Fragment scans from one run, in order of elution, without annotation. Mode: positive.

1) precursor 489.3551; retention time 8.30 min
dominant (>70%)	489.3525
major (30-70%)	233.1145
minor (10-30%)	487.3576
trace (<10%)	79.0535, 109.0629, 124.0805, 137.0927, 143.1043, 149.0959, 169.0486, 234.1181, 235.1288, 251.1165, 259.1621, 313.1565, 324.1964, 367.2288, 395.9692, 409.3715, 411.3603, 412.3620, 423.3683

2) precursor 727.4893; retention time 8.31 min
dominant (>70%)	727.4929
major (30-70%)	337.1030
minor (10-30%)	87.0411, 115.0779, 117.0904, 175.1353, 185.1165, 244.1687, 413.2631, 724.3962, 724.4804, 725.0034, 725.4759
trace (<10%)	338.1067, 437.2585, 445.2817, 503.3199, 505.3355, 717.5225, 723.4755, 724.5931, 725.9718

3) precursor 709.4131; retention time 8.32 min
dominant (>70%)	709.4114
major (30-70%)	707.3969
minor (10-30%)	337.1000
trace (<10%)	115.0735, 117.0906, 133.0904, 175.1309, 233.1705, 338.1035, 365.1348, 505.2797, 524.2147, 579.2815, 597.2950, 607.3747, 651.3380, 653.3329, 654.3534, 706.3920, 706.9671, 707.3053, 707.4946

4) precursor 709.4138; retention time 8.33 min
dominant (>70%)	709.4127
major (30-70%)	707.3953
trace (<10%)	108.0845, 117.0889, 137.1058, 175.1332, 184.0755, 301.2272, 337.1045, 338.1081, 365.1382, 366.1442, 523.2186, 551.2888, 577.2617, 579.2811, 597.3002, 633.3157, 651.3391, 652.3387, 653.3456, 654.3610

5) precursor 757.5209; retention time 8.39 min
dominant (>70%)	757.5198
minor (10-30%)	755.0422, 755.5449
trace (<10%)	101.0938, 117.0905, 175.1327, 186.1267, 215.1440, 233.1750, 244.1671, 273.1843, 302.2093, 313.1999, 389.2525, 447.2916, 505.3293, 506.3367, 563.3780, 621.4120, 737.5040, 746.5185, 753.5109

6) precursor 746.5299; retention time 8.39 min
dominant (>70%)	117.0900
major (30-70%)	175.1314, 186.1245, 215.1470, 233.1743, 273.1895
minor (10-30%)	81.0292, 101.0951, 115.0741, 157.1243, 244.1643, 302.2058, 302.7133, 331.2297, 389.2486, 447.2951, 505.3377, 563.3905, 621.4202, 679.4550, 737.4995, 744.8516

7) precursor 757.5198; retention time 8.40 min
dominant (>70%)	757.5201
minor (10-30%)	755.0436, 755.5477
trace (<10%)	81.0304, 115.0735, 117.0905, 175.1316, 186.1235, 215.1458, 244.1632, 273.1864, 302.2069, 331.2096, 389.2563, 418.2924, 447.2991, 545.3547, 563.3795, 621.4149, 679.4589, 746.5317, 747.0300

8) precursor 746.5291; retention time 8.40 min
dominant (>70%)	117.0892, 175.1326, 186.1238, 215.1460, 273.1853
major (30-70%)	99.0793, 115.0740, 157.1212, 233.1732, 244.1646, 302.2050, 389.2552, 505.3475, 563.3734, 621.4174, 679.4676, 737.5069, 744.8436
minor (10-30%)	81.0300, 157.1030, 447.2917, 622.4219

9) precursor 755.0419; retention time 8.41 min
dominant (>70%)	755.0400
major (30-70%)	117.0905, 273.1879, 505.3397
minor (10-30%)	99.0798, 115.0742, 175.1320, 186.1255, 215.1445, 233.1721, 244.1673, 302.2118, 365.1357, 389.2549, 445.2863, 447.3026, 563.3786, 679.4619, 746.5233, 747.0338, 752.5574, 753.5062

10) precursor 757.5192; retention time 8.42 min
dominant (>70%)	757.5201
minor (10-30%)	755.0419, 755.5427
trace (<10%)	117.0896, 175.1347, 186.1253, 215.1460, 233.1739, 244.1712, 273.1863, 302.2051, 331.2245, 389.2542, 447.2883, 505.3383, 563.3773, 621.4122, 679.4678, 737.5001, 746.5214, 747.0344, 754.5023

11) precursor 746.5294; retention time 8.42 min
dominant (>70%)	117.0909, 175.1330
major (30-70%)	99.0800, 157.1219, 186.1237, 215.1455, 233.1747, 244.1676, 302.2095, 389.2499, 447.2943, 505.3338, 563.3786, 621.4183, 679.4586, 744.8427
minor (10-30%)	81.0304, 101.0950, 115.0732, 273.1880, 331.2269, 737.5037

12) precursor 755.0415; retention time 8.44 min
dominant (>70%)	755.0418
major (30-70%)	117.0906, 302.2112, 447.2949
minor (10-30%)	81.0308, 115.0764, 157.1011, 175.1322, 273.1885, 313.2012, 331.2270, 389.2531, 505.3368, 506.3326, 563.3823, 621.4185, 679.4591, 737.4990, 746.5226, 747.0168, 752.5374, 753.0745

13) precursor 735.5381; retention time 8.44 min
dominant (>70%)	117.0899, 233.1746
major (30-70%)	99.0794, 166.1279, 175.1321, 262.1982
minor (10-30%)	87.0398, 101.0960, 108.0853, 115.0729, 137.1078, 157.1208, 176.1381, 195.1481, 204.1562, 291.2227, 291.7210, 337.1051, 407.2930, 570.4757, 732.4613, 733.5025

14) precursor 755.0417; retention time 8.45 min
dominant (>70%)	755.0425
minor (10-30%)	101.0961, 117.0914, 175.1318, 186.1224, 215.1490, 244.1658, 273.1866, 302.2073, 331.2228, 360.7513, 389.2507, 447.2996, 505.3341, 563.3769, 621.4301, 679.4632, 737.4904, 747.0317, 752.5632, 753.4962
trace (<10%)	157.1227

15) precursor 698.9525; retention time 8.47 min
dominant (>70%)	698.9515
minor (10-30%)	87.0426, 200.1209, 695.9777, 696.4744, 696.9683
trace (<10%)	81.0303, 88.0478, 117.0906, 145.0822, 157.1256, 184.0750, 203.1235, 229.1410, 258.1665, 261.1665, 317.1897, 337.1050, 403.2552, 533.3888, 695.4219, 695.5227

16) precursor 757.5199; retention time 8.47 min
dominant (>70%)	757.5179
minor (10-30%)	755.0396
trace (<10%)	87.0422, 115.0772, 117.0888, 175.1335, 186.1260, 215.1471, 244.1692, 273.1841, 302.2066, 331.2131, 389.2601, 445.2403, 447.2978, 505.3318, 561.3577, 621.4115, 679.4565, 746.5250, 754.5342, 755.5436

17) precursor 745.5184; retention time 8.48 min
dominant (>70%)	117.0907, 742.4919, 745.5200
major (30-70%)	81.0304, 115.0751, 175.1337, 185.1152, 186.1237, 215.1467, 233.1752, 244.1657, 273.1867, 331.2289, 389.2559, 505.3350, 563.3820, 621.4193, 679.4467, 737.5009, 743.0084, 743.5174, 743.8566

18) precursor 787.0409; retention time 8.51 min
dominant (>70%)	787.0447
minor (10-30%)	563.3740, 784.5733, 785.5313
trace (<10%)	99.0790, 115.0713, 117.0904, 157.1229, 176.1372, 186.1217, 215.1476, 233.1791, 273.1879, 331.2230, 367.1996, 445.2367, 572.5135, 619.3912, 783.4713, 783.6016, 784.0619, 785.0634

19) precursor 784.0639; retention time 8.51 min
dominant (>70%)	784.0589
major (30-70%)	117.0912, 175.1312, 780.4530, 780.5110, 781.5234, 781.5894, 782.5280
minor (10-30%)	87.0424, 99.0775, 149.0630, 184.0687, 233.1791, 255.1497, 302.2140, 331.2145, 487.2804, 523.3662, 563.3836, 737.4941, 738.4897, 781.4349

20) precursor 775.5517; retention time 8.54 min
dominant (>70%)	117.0899, 175.1339
major (30-70%)	186.1262, 215.1463, 233.1765
minor (10-30%)	81.0308, 99.0796, 115.0739, 135.0989, 157.1011, 157.1258, 184.0749, 244.1665, 273.1858, 302.2063, 337.1055, 447.2930, 563.3806, 679.4634, 773.5624, 775.5486
trace (<10%)	291.2103

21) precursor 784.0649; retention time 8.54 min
dominant (>70%)	784.0642
major (30-70%)	117.0893, 175.1344, 260.2375, 588.5422, 750.5917
minor (10-30%)	243.2145, 244.1694, 278.2505, 389.2567, 447.2924, 505.3363, 563.3700, 570.5238, 589.5432, 606.5443, 621.4160, 737.4877, 780.4548, 781.5098, 781.5831, 782.0952

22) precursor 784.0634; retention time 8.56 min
dominant (>70%)	784.0640
major (30-70%)	588.5356
minor (10-30%)	115.0727, 117.0885, 175.1313, 215.1445, 233.1761, 260.2386, 273.1841, 331.2296, 371.2419, 389.2495, 447.2931, 563.3828, 621.4154, 679.4525, 750.5899, 751.5865, 780.4625, 781.5856
trace (<10%)	360.2492, 589.5297

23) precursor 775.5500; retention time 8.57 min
dominant (>70%)	117.0909
major (30-70%)	175.1321, 186.1233, 215.1451, 244.1651, 273.1854
minor (10-30%)	81.0303, 99.0790, 101.0949, 115.0746, 184.0703, 233.1754, 291.2140, 302.2061, 302.7088, 331.7287, 389.2558, 447.2910, 505.3341, 563.3794, 621.4249, 679.4539

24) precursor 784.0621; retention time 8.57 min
dominant (>70%)	784.0601
major (30-70%)	117.0900, 781.5779
minor (10-30%)	175.1315, 233.1721, 260.2346, 447.2914, 505.3348, 563.3804, 588.5291, 621.4235, 679.4597, 737.5102, 750.5875, 775.5442, 776.0485, 782.0853
trace (<10%)	115.0744, 157.1204, 360.7527, 389.2489, 780.4679

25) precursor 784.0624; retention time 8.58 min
dominant (>70%)	784.0632
minor (10-30%)	117.0903, 175.1320, 302.2049, 447.2925, 563.3737, 621.4217, 781.5787
trace (<10%)	87.0432, 215.1470, 233.1749, 244.1694, 273.1814, 365.1349, 389.2510, 505.3316, 679.4575, 737.5029, 750.5854, 776.0460, 780.4528, 782.0887

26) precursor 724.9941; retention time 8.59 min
dominant (>70%)	87.0428, 724.9921
major (30-70%)	115.0721, 117.0896, 175.1316, 722.5079
minor (10-30%)	157.1229, 166.1265, 200.1216, 203.1267, 233.1746, 258.1575, 291.2175, 337.1083, 399.2357, 704.4640, 704.9609, 721.5181, 723.0250, 723.4816
trace (<10%)	145.0851, 345.2288

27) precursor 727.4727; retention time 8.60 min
dominant (>70%)	727.4742
major (30-70%)	87.0436, 724.9946
minor (10-30%)	117.0906, 725.4984
trace (<10%)	99.0787, 166.1297, 175.1339, 200.1236, 203.1299, 229.1405, 233.1715, 279.1848, 337.1035, 349.2621, 389.2486, 505.3479, 679.4564, 704.4650, 704.9700, 705.4735, 724.5700

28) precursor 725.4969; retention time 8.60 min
dominant (>70%)	725.4980
major (30-70%)	87.0428, 117.0894, 175.1336
minor (10-30%)	99.0781, 101.0943, 108.0830, 115.0769, 137.1049, 166.1338, 200.1237, 203.1247, 229.1484, 233.1725, 258.1600, 337.1082, 675.4497, 704.4728, 722.5135, 723.0085, 723.5120, 723.5877

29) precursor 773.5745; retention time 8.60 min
dominant (>70%)	117.0901
major (30-70%)	81.0302, 99.0788, 101.0956, 175.1319, 186.1236, 215.1446, 233.1748, 244.1658, 273.1869, 302.2079, 389.2527, 447.2915, 505.3351, 563.3760, 621.4147, 679.4548
minor (10-30%)	115.0732, 157.1216, 331.2279, 331.7314, 737.5019

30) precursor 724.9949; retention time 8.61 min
dominant (>70%)	724.9988
major (30-70%)	87.0428, 117.0911, 175.1330, 233.1735, 722.5156
minor (10-30%)	99.0792, 101.0956, 108.0838, 115.0741, 195.1521, 203.1264, 229.1436, 258.1650, 291.2191, 505.3404, 679.4600, 721.5273, 723.4865
trace (<10%)	316.2113, 704.4719, 723.0106

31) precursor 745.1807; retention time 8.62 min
dominant (>70%)	745.1766
major (30-70%)	743.5213
minor (10-30%)	87.0440, 337.1066, 438.2889, 447.2941, 467.3202, 737.5075, 742.4977, 743.1893
trace (<10%)	81.0298, 117.0887, 157.1234, 186.1248, 233.1719, 383.2649, 467.8069, 496.3269, 505.3275, 621.4137, 679.4544, 742.9971

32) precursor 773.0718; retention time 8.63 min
dominant (>70%)	117.0900
major (30-70%)	101.0947, 115.0744, 157.1219, 175.1313, 186.1236, 215.1471, 233.1757, 244.1662, 273.1874, 302.2076, 331.2284, 389.2502, 447.2932, 505.3385, 563.3750, 621.4229, 679.4608, 737.5068
minor (10-30%)	81.0304, 445.2765, 622.4207

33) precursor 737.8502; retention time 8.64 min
dominant (>70%)	117.0911, 735.4530
major (30-70%)	87.0425, 101.0946, 175.1308, 186.1236, 215.1467, 233.1766, 247.8349, 389.2565, 438.2889, 447.2885, 467.3108, 505.3366, 525.3524, 621.4121, 679.4553
minor (10-30%)	81.0288, 99.0782, 267.1756, 467.8038, 554.3754

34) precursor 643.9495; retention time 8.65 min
dominant (>70%)	640.9218, 643.9546
major (30-70%)	326.2054, 640.4025, 641.4304, 641.4592
minor (10-30%)	157.1200, 174.9570, 206.1411, 220.1275, 233.1770, 261.1771, 290.7294, 366.1414, 389.2310, 429.2770, 437.2393, 624.5500, 640.4741, 640.6132, 640.8679, 641.9020

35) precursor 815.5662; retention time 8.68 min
dominant (>70%)	815.5651
minor (10-30%)	505.3394, 563.3770, 813.0839, 813.5906
trace (<10%)	117.0887, 175.1301, 215.1442, 233.1789, 273.1868, 305.8643, 389.2566, 447.2856, 496.3275, 525.8569, 757.5273, 786.5397, 795.5459, 811.5468, 812.0364, 812.4766, 813.5289

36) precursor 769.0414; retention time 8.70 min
dominant (>70%)	769.0419
major (30-70%)	87.0428, 117.0907, 258.1624, 260.2356, 337.1028, 749.0218, 766.5778
minor (10-30%)	99.0848, 101.0925, 115.0742, 175.1319, 234.1814, 417.2392, 505.3326, 563.3768, 621.4106, 649.4009, 765.4934, 765.5393, 765.5840, 767.4643

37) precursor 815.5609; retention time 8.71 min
dominant (>70%)	815.5618
minor (10-30%)	813.0839, 813.5905
trace (<10%)	81.0287, 99.0788, 101.0954, 117.0886, 157.1208, 175.1331, 233.1726, 273.1888, 291.2125, 305.8738, 337.0997, 389.2456, 447.2934, 505.3393, 563.3720, 621.4141, 679.4669, 795.5508, 804.5668

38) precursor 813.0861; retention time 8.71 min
dominant (>70%)	813.0800
major (30-70%)	117.0909
minor (10-30%)	99.0790, 115.0757, 157.1206, 175.1328, 215.1462, 233.1751, 244.1687, 302.2070, 331.2237, 389.2568, 505.3317, 563.3769, 564.3793, 621.4182, 679.4598, 795.5308, 809.4622, 809.5852, 810.4660, 811.1100

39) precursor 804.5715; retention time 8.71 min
dominant (>70%)	117.0901, 175.1326
major (30-70%)	215.1457, 233.1759, 273.1852, 355.0268
minor (10-30%)	87.0425, 99.0788, 101.0949, 157.1180, 186.1267, 195.1513, 244.1676, 291.2161, 331.2308, 447.3026, 505.3285, 563.3834, 680.4608, 727.4308, 737.5045, 795.5475

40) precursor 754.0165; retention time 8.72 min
dominant (>70%)	337.1041
major (30-70%)	754.0154
minor (10-30%)	87.0426, 338.1054, 751.5768
trace (<10%)	99.0793, 117.0906, 145.0880, 159.1351, 200.1243, 233.1732, 337.0423, 531.3115, 733.4882, 733.9535, 734.0000, 734.4973, 750.4976, 750.8416, 751.5136, 752.0573, 752.4803

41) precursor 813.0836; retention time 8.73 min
dominant (>70%)	813.0793
major (30-70%)	117.0909
minor (10-30%)	81.0289, 87.0430, 99.0803, 175.1306, 186.1234, 233.1721, 244.1666, 302.2070, 447.2976, 563.3812, 564.3754, 621.4133, 737.5065, 805.5753, 809.4663, 810.6003, 811.1093
trace (<10%)	255.1588, 389.2435, 795.5540

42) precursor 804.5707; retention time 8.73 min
dominant (>70%)	117.0901
major (30-70%)	175.1311, 186.1232, 215.1444, 233.1759, 244.1665, 273.1916, 355.0275
minor (10-30%)	87.0431, 101.0944, 115.0749, 157.1219, 219.0293, 302.2088, 309.0240, 360.2534, 447.2912, 505.3356, 563.3780, 621.4131, 679.4649, 795.5498

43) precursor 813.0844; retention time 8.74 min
dominant (>70%)	813.0807
minor (10-30%)	87.0432, 99.0796, 117.0904, 157.1219, 175.1344, 233.1728, 273.1900, 302.2107, 331.2287, 389.2510, 447.2904, 505.3356, 621.4184, 679.4625, 737.4965, 795.5416, 811.1094
trace (<10%)	176.1397, 244.1670, 563.3731, 810.6121

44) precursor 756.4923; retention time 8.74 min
dominant (>70%)	756.4946
major (30-70%)	337.1038, 754.0129, 754.5156
minor (10-30%)	87.0429
trace (<10%)	81.0290, 117.0891, 145.0842, 175.1336, 200.1220, 203.1266, 229.1435, 258.1644, 287.6867, 338.1084, 417.2505, 441.3111, 598.5388, 733.4943, 734.0089, 734.4785, 752.5370

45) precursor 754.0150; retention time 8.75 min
dominant (>70%)	87.0430, 337.1041, 754.0172
major (30-70%)	751.5441
minor (10-30%)	117.0902, 145.0848, 157.1217, 200.1255, 203.1273, 338.1090, 733.4891, 752.0397
trace (<10%)	81.0318, 101.0970, 316.2030, 441.2964, 478.7098, 503.2887, 591.3777, 710.9811, 734.0032, 750.5102

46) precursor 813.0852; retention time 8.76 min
dominant (>70%)	813.0844
minor (10-30%)	99.0807, 117.0901, 157.1210, 175.1330, 233.1727, 291.2155, 331.2133, 389.2549, 447.2922, 505.3342, 506.3346, 563.3770, 564.3773, 621.4194, 679.4573, 737.5007, 795.5450, 805.0760, 810.5921
trace (<10%)	186.1267, 811.1014

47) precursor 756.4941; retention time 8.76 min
dominant (>70%)	756.4946
major (30-70%)	337.1068
minor (10-30%)	87.0432, 338.1059, 754.0159, 754.5203
trace (<10%)	81.0317, 117.0889, 200.1226, 203.1272, 229.1436, 233.1749, 258.1667, 337.0623, 339.1127, 365.1233, 429.2843, 733.4915, 734.4916, 734.9921, 752.5634, 753.5599

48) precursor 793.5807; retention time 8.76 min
dominant (>70%)	117.0909, 175.1318, 291.2167
major (30-70%)	99.0795, 108.0855, 115.0766, 137.1066, 204.1561, 233.1730, 262.1977
minor (10-30%)	87.0425, 101.0943, 157.1220, 159.1410, 166.1318, 176.1353, 309.2245, 320.2411, 425.3159, 541.3951, 599.4355, 791.5688

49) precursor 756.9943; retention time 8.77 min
dominant (>70%)	756.9950
major (30-70%)	337.1050
minor (10-30%)	87.0423, 754.0156, 754.5162, 755.0176
trace (<10%)	81.0338, 117.0879, 145.0854, 200.1191, 203.1289, 229.1480, 258.1607, 338.1080, 339.1141, 365.1405, 417.2419, 445.2337, 710.4937, 733.4854, 733.9940, 753.5867

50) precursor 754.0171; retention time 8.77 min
dominant (>70%)	337.1056
major (30-70%)	87.0429, 754.0139
minor (10-30%)	203.1320, 733.4879, 733.9922, 751.5377
trace (<10%)	99.0801, 101.0929, 115.0710, 175.1303, 200.1215, 215.1448, 229.1424, 258.1703, 338.1126, 365.1431, 456.3227, 591.3687, 750.5032, 750.5558, 752.0463

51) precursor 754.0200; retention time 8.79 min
dominant (>70%)	337.1040, 754.0147
major (30-70%)	87.0414, 751.5586
minor (10-30%)	117.0903, 258.1624, 338.1086, 733.4950, 750.5350
trace (<10%)	145.0851, 173.1180, 186.1250, 203.1252, 229.1928, 287.1835, 341.1967, 369.2249, 435.3183, 649.4044, 734.5021, 745.3795, 752.0152

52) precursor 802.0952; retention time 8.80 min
dominant (>70%)	117.0906, 244.1666
major (30-70%)	99.0798, 101.0953, 115.0744, 157.1216, 175.1348, 186.1248, 215.1457, 233.1746, 273.1883, 302.2093, 331.2298, 389.2519, 447.2937, 505.3310, 563.3797, 621.4172, 679.4549, 737.5001, 795.5475, 800.5400

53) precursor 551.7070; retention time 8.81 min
dominant (>70%)	551.7088
minor (10-30%)	186.1288, 267.1831, 282.2809, 298.3494, 549.4187
trace (<10%)	81.0276, 99.0787, 117.0898, 149.0945, 206.7773, 248.1623, 294.2385, 296.3253, 299.3588, 302.7098, 371.2372, 400.2517, 447.3340, 467.8091, 517.4286, 531.0226

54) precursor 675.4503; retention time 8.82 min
dominant (>70%)	365.1365, 675.4501
major (30-70%)	337.1011, 673.4561
minor (10-30%)	99.0793, 157.1225, 366.1422, 672.4473, 672.9822, 673.5143
trace (<10%)	186.1263, 233.0299, 233.1734, 235.1590, 347.2161, 417.2178, 536.5469, 631.4152, 653.4481, 671.9449, 672.5077, 672.9182

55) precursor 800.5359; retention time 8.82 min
dominant (>70%)	117.0897, 175.1329
major (30-70%)	99.0799, 115.0748, 186.1248, 215.1451, 233.1753, 244.1671, 389.2497, 505.3392, 563.3754, 621.4199, 679.4627, 737.5073, 800.5400
minor (10-30%)	101.0947, 157.1199, 273.1853, 302.2091, 331.2087, 447.2930, 795.5482

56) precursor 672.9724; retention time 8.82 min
dominant (>70%)	672.9671
major (30-70%)	669.4390, 669.9300, 670.4443, 670.9536
minor (10-30%)	157.1223, 175.1309, 233.1765, 287.2417, 316.2745, 337.0989, 364.0938, 411.3669, 412.3608, 429.2891, 631.3998, 652.9490, 669.6238, 670.3718, 670.4944, 670.6345, 670.8760

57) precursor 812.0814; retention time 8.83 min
dominant (>70%)	337.1056
major (30-70%)	99.0803, 117.0905, 175.1332, 233.1741, 273.1861, 389.2512, 447.2969, 505.3383, 563.3740, 621.4185, 634.5772, 652.5837, 679.4651, 737.5043
minor (10-30%)	101.0941, 331.2263, 622.4180, 738.5056, 795.5463, 804.5762, 812.0826

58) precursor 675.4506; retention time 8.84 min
dominant (>70%)	365.1340
major (30-70%)	337.1052, 673.4705, 675.4491
minor (10-30%)	672.9763
trace (<10%)	81.0303, 87.0432, 99.0799, 115.0801, 157.1245, 175.1340, 177.1206, 215.1558, 220.1532, 261.1454, 261.1782, 305.2178, 366.1420, 417.4113, 631.4022, 672.4406, 672.5009

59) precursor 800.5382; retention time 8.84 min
dominant (>70%)	800.5353
major (30-70%)	117.0901, 175.1327
minor (10-30%)	87.0431, 99.0790, 101.0941, 115.0747, 157.1206, 186.1246, 215.1457, 233.1731, 244.1641, 270.7103, 273.1882, 291.2170, 447.2949, 505.3330, 563.3817, 621.4141, 737.5059, 798.0633, 798.5610

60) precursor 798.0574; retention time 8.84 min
dominant (>70%)	117.0913, 175.1300, 233.1750
major (30-70%)	87.0428, 99.0798, 100.0844, 108.0846, 115.0741, 389.2487, 778.0346, 794.4926, 795.5459, 798.0635
minor (10-30%)	101.0950, 157.1196, 262.1974, 291.2188, 337.1114, 447.3009, 745.1819, 748.4993, 795.0267

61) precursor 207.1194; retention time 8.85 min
dominant (>70%)	165.1126, 207.1230
major (30-70%)	148.0878
minor (10-30%)	166.0984
trace (<10%)	83.0597, 97.0822, 107.0680, 124.0848, 125.0705, 149.0717, 164.1687, 167.0984

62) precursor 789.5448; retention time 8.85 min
dominant (>70%)	786.0168, 786.5298
major (30-70%)	87.0420, 117.0900, 785.5192, 786.6174, 787.0370, 787.5428
minor (10-30%)	99.0800, 101.0946, 115.0732, 157.1228, 175.1329, 200.1189, 229.1454, 233.1732, 262.1984, 337.1039, 763.0085, 785.6013, 787.6090, 789.5546

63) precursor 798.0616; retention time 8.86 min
dominant (>70%)	175.1314, 798.0619
major (30-70%)	87.0422, 99.0791, 115.0736, 117.0908, 157.1232, 233.1753, 744.8474, 777.5367, 794.5131, 795.5595, 796.5504
minor (10-30%)	101.0962, 349.2539, 365.1367, 389.2503, 447.2996, 505.3335, 679.4440, 778.0432, 794.5552

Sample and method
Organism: Homo sapiens
Instrument: maXis
Study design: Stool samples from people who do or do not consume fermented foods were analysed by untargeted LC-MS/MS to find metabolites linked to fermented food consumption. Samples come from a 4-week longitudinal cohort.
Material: feces
Study: Danone fermentation study
